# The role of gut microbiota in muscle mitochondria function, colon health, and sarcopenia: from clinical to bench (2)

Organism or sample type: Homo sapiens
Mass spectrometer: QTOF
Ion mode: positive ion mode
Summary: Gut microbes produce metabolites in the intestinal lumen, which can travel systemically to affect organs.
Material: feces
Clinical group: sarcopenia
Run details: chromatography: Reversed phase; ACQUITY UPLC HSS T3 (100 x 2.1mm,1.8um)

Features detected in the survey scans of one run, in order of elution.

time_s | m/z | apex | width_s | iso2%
531 | 332.331 | 3.3e2 | 4 | -
532 | 415.320 | 4.5e2 | 2 | -
532 | 311.222 | 3.5e2 | 13 | -
533 | 427.390 | 3.8e2 | 2 | -
533 | 279.232 | 1.4e3 | 71 | -
533 | 124.024 | 8.3e2 | 53 | -
534 | 303.232 | 3.6e2 | 3 | -
535 | 157.974 | 5.7e2 | 54 | -
536 | 515.333 | 5.7e2 | 4 | -
536 | 457.330 | 3.8e2 | 7 | -
536 | 539.417 | 3.9e2 | 2 | -
536 | 419.233 | 3.4e2 | 2 | -
537 | 517.435 | 1.0e3 | 3 | -
537 | 320.228 | 3.0e2 | 17 | -
538 | 461.361 | 7.0e2 | 14 | -
539 | 321.240 | 6.1e2 | 47 | -
539 | 81.070 | 3.3e2 | 8 | -
540 | 499.373 | 4.5e2 | 5 | -
541 | 407.277 | 1.2e3 | 6 | -
541 | 391.336 | 9.2e2 | 3 | -
541 | 337.249 | 5.1e2 | 2 | -
541 | 401.321 | 4.6e2 | 2 | -
541 | 455.351 | 3.9e2 | 3 | -
541 | 349.273 | 1.1e3 | 7 | -
541 | 203.180 | 4.3e2 | 2 | -
542 | 438.298 | 1.4e3 | 4 | -
542 | 460.280 | 5.8e2 | 4 | -
542 | 457.279 | 4.1e2 | 13 | -
543 | 452.322 | 5.5e2 | 11 | -
543 | 415.320 | 5.1e2 | 2 | -
544 | 427.357 | 9.8e2 | 3 | -
544 | 343.310 | 3.8e2 | 4 | -
545 | 618.426 | 1.3e3 | 3 | -
546 | 479.295 | 4.8e2 | 3 | -
547 | 89.060 | 4.0e2 | 8 | -
547 | 431.314 | 3.4e2 | 6 | -
547 | 459.308 | 2.9e2 | 3 | -
547 | 694.139 | 2.7e2 | 5 | -
548 | 447.355 | 1.2e3 | 3 | -
548 | 481.292 | 4.3e2 | 6 | -
